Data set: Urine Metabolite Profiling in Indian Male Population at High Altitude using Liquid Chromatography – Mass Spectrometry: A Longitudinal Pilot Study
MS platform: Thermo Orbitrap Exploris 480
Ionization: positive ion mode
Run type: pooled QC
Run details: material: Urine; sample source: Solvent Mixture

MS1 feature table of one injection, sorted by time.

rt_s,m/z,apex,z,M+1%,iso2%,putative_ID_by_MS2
410,501.209,1.3e8,1,24,-,
410,297.145,1.8e7,-,-,-,
411,227.128,3.0e7,1,14,-,C12H19O4+
412,316.195,2.3e7,1,18,-,
412,207.105,2.2e7,-,-,-,
412,245.139,1.8e7,-,-,-,
413,306.171,5.5e7,-,-,-,C17H24NO4+
413,365.193,3.4e7,-,-,-,
413,492.188,2.3e7,-,-,-,
413,372.239,2.2e7,1,22,-,
413,447.224,2.0e7,-,-,-,
414,400.270,4.7e7,1,22,-,C21H38NO6+
414,235.170,2.6e7,1,16,-,
414,388.161,2.5e7,-,-,-,
414,416.353,2.4e7,-,-,-,
415,330.228,5.0e8,1,18,2,CAR 10:1;O; C17H31NO5 [M+H]+
415,402.286,6.3e7,1,22,-,
415,404.192,2.4e7,1,18,-,
415,358.150,1.9e7,-,-,-,
416,288.217,1.0e8,1,14,-,
416,298.202,6.3e7,1,16,-,
416,472.219,3.7e7,1,23,-,
416,543.281,2.2e7,-,-,-,
417,450.234,5.3e7,1,19,-,
417,471.235,3.1e7,1,27,-,
417,322.202,2.7e7,-,-,-,
417,332.190,2.0e7,-,-,-,
418,411.202,1.6e8,1,21,3,C21H31O8+
418,217.159,1.5e8,1,16,-,C15H21O+
418,464.192,4.3e7,1,21,-,
418,420.187,2.1e7,1,21,-,
419,308.186,1.2e9,1,19,3,C17H26NO4+
419,475.248,4.8e7,1,27,-,
419,318.210,2.0e7,-,-,-,
420,310.201,4.1e9,1,18,-,CAR 10:3; C17H27NO4 [M+H]+
420,311.200,2.2e7,-,-,-,
421,300.217,1.2e9,1,18,1,CAR 9:1; C16H29NO4 [M+H]+
421,435.223,7.6e7,1,23,4,C20H35O10+
421,417.213,4.7e7,1,21,-,C20H33O9+
421,399.202,3.2e7,1,22,-,
421,223.170,3.1e7,1,17,-,
421,170.060,2.3e7,-,-,-,
421,259.191,2.2e7,-,-,-,
421,560.307,1.8e7,1,32,-,
422,272.150,3.5e7,-,-,-,
423,452.250,1.1e8,1,23,4,C20H38NO10+
423,330.228,9.0e7,-,-,-,CAR 10:1;O; C17H31NO5 [M+H]+
423,541.265,2.2e7,1,35,-,
424,358.259,1.0e8,1,19,-,
424,356.244,4.9e7,1,24,-,CAR 12:2;O; C19H33NO5 [M+H]+
425,464.208,2.5e7,1,41,-,
426,312.208,5.1e7,-,-,-,
426,406.208,4.0e7,1,23,-,C18H32NO9+
426,389.181,3.2e7,1,16,-,
426,310.213,2.9e7,1,19,-,
426,195.138,2.3e7,-,-,-,
426,310.192,2.3e7,1,17,-,
426,449.214,1.9e7,-,-,-,
427,274.202,3.0e7,1,16,-,C14H28NO4+
428,300.217,4.2e8,1,15,-,CAR 9:1; C16H29NO4 [M+H]+
428,219.175,4.1e7,1,12,-,
428,448.255,3.8e7,1,23,-,C21H38NO9+
428,413.218,2.1e7,1,29,-,
428,288.217,2.1e7,-,-,-,
428,324.218,1.8e7,-,-,-,
428,368.153,1.8e7,1,17,-,
429,312.217,3.7e8,1,18,1,CAR 10:2; C17H29NO4 [M+H]+
429,102.128,2.9e7,-,-,-,
429,354.228,2.6e7,1,20,-,
429,297.181,2.6e7,-,-,-,
430,326.197,2.9e8,1,18,-,CAR 10:3;O; C17H27NO5 [M+H]+
430,336.217,1.5e8,1,19,-,C19H30NO4+
430,400.270,5.6e7,1,19,-,CAR 14:2;O2; C21H37NO6 [M+H]+
431,344.244,5.4e7,1,18,-,
431,285.181,5.1e7,1,15,-,C14H25N2O4+
431,311.161,3.1e7,1,17,5,
433,302.233,2.4e9,1,18,1,
433,248.168,1.1e8,1,12,-,
433,231.142,5.4e7,-,-,-,C12H23O2S+
434,322.202,2.5e7,-,-,-,
434,330.228,2.4e7,1,19,-,
434,290.103,2.3e7,-,-,-,
435,411.202,1.5e8,1,21,-,C21H31O8+
435,486.234,6.9e7,1,22,-,C23H36NO10+
435,429.213,6.4e7,1,26,-,
435,217.159,3.9e7,1,15,-,C15H21O+
435,410.164,2.6e7,1,22,-,
435,235.170,2.4e7,1,20,-,
435,346.259,2.4e7,-,-,-,
436,312.217,7.1e8,1,18,1,CAR 10:2; C17H29NO4 [M+H]+
436,488.250,3.3e7,1,31,-,
436,513.300,2.8e7,1,31,-,
436,202.144,2.4e7,-,-,-,
436,306.138,1.8e7,-,-,-,
438,356.244,2.6e8,1,20,2,CAR 12:2;O; C19H33NO5 [M+H]+
438,402.286,5.0e7,1,21,-,
438,338.179,2.5e7,1,19,-,
438,316.195,1.8e7,1,19,-,
440,314.233,1.2e9,1,18,2,
440,338.233,1.3e8,1,20,2,CAR 12:3; C19H31NO4 [M+H]+
440,342.174,2.1e7,-,-,-,
441,500.250,7.5e7,1,28,5,C24H38NO10+
443,358.259,9.8e8,1,21,2,CAR 12:1;O; C19H35NO5 [M+H]+
443,274.184,1.4e8,1,14,3,C14H28NO2S+
443,257.157,3.5e7,1,15,-,C14H25O2S+
443,326.233,2.4e7,1,17,-,
443,274.144,1.9e7,1,18,-,
445,299.197,6.1e7,1,14,-,C15H27N2O4+
445,336.218,3.9e7,1,19,-,
445,514.266,2.5e7,1,22,-,
445,296.150,2.5e7,-,-,-,
445,585.328,2.3e7,1,31,-,Cholic acid glucuronide; C30H48O11 [M+H]+
447,316.249,9.5e7,1,17,1,CAR 10:0; C17H33NO4 [M+H]+
447,409.187,5.2e7,1,23,-,C21H29O8+
447,480.281,4.5e7,1,23,5,C22H42NO10+
447,233.154,4.0e7,1,17,-,C15H21O2+
447,413.218,3.0e7,1,24,-,
447,573.339,2.8e7,1,29,-,
447,376.213,1.9e7,1,26,-,
447,257.227,1.8e7,1,21,-,
448,102.128,3.5e7,-,-,-,
448,237.149,2.5e7,1,17,-,C14H21O3+
448,476.232,2.0e7,1,20,-,
448,426.213,2.0e7,1,25,-,
449,224.129,3.3e7,1,13,-,C12H18NO3+
450,553.295,5.5e7,1,29,-,
450,444.224,3.8e7,1,20,-,
451,328.249,1.6e8,1,19,1,
451,442.208,3.2e7,1,22,-,
452,340.249,6.0e7,1,19,-,CAR 12:2; C19H33NO4 [M+H]+
453,484.291,4.0e7,1,28,-,
454,462.198,1.3e8,1,20,4,C20H32NO11+
454,209.118,6.6e7,1,12,-,C12H17O3+
454,251.128,5.8e7,1,14,-,C14H19O4+
454,411.202,5.5e7,1,21,-,C21H31O8+
454,269.139,4.5e7,1,14,-,C14H21O5+
454,445.171,3.2e7,1,21,-,C20H29O11+
454,505.204,2.3e7,1,22,-,
454,299.197,2.0e7,-,-,-,
455,302.233,6.6e7,1,17,-,
455,446.239,2.3e7,1,23,-,
455,386.200,2.0e7,1,23,-,
455,276.200,1.8e7,-,-,-,
456,300.200,3.1e7,1,15,-,
457,384.275,4.1e7,1,22,-,
458,102.128,4.2e7,-,-,-,
458,330.265,2.5e7,1,21,-,CAR 11:0; C18H35NO4 [M+H]+
459,555.310,1.9e8,1,30,4,
459,413.218,3.4e7,1,21,-,
460,313.213,2.6e7,1,16,-,
460,214.098,2.1e7,1,12,-,C12H12N3O+
461,411.202,6.8e7,1,23,4,C21H31O8+
461,235.170,2.9e7,1,16,-,
461,274.274,2.4e8,1,17,-,
462,508.313,5.2e7,1,24,5,C24H46NO10+
462,448.307,4.8e7,1,27,-,C26H42NO5+
462,203.180,2.7e7,1,18,-,C15H23+
462,432.260,1.8e7,1,24,-,C21H38NO8+
463,342.265,4.2e7,1,22,-,CAR 12:1; C19H35NO4 [M+H]+
465,102.128,5.9e7,-,-,-,
469,288.290,3.9e8,1,19,1,
469,302.269,1.2e8,1,17,-,C17H36NO3+
470,258.243,3.7e7,1,13,-,C15H32NO2+
473,102.128,7.4e7,-,-,-,
474,244.264,2.7e7,1,15,-,C15H34NO+
476,330.264,6.0e8,1,19,2,C18H36NO4+
478,346.259,4.6e7,1,19,-,C18H36NO5+
480,374.291,1.1e8,1,20,2,C20H40NO5+
480,380.190,5.2e7,1,19,2,C20H30NO4S+
480,217.159,4.0e7,1,17,-,
480,402.172,2.6e7,1,19,-,C20H29NNaO4S+
482,102.128,8.5e7,-,-,-,
483,302.306,2.0e8,1,19,2,
484,346.332,2.2e7,1,22,-,
486,393.287,2.3e7,1,22,-,C21H37N4O3+
489,114.066,2.1e7,-,-,-,
490,330.301,5.9e7,1,19,-,C19H40NO3+
494,316.321,4.6e7,1,20,2,C19H42NO2+
495,415.212,2.3e7,1,26,3,
495,272.295,2.2e7,1,16,-,
496,102.128,9.3e7,1,7,-,
496,460.270,3.0e7,1,28,4,C26H38NO6+
497,358.296,8.0e7,1,22,2,C20H40NO4+
500,102.128,9.5e7,1,7,-,
500,114.066,2.2e7,-,-,-,
504,330.337,8.7e7,1,21,2,C20H44NO2+
513,114.066,2.5e7,-,-,-,
516,114.066,2.7e7,-,-,-,
524,102.128,9.2e7,-,-,-,
525,270.316,3.1e7,1,20,-,C18H40N+
531,102.128,9.5e7,-,-,-,
531,114.066,2.9e7,-,-,-,
540,102.128,8.4e7,-,-,-,
546,114.066,3.4e7,-,-,-,
548,114.066,3.5e7,-,-,-,
549,102.128,8.0e7,-,-,-,
559,114.066,3.9e7,-,-,-,
561,810.601,3.2e7,1,50,14,PC 38:4; C46H84NO8P [M+H]+
562,114.066,4.0e7,-,-,-,
564,114.066,4.0e7,-,-,-,
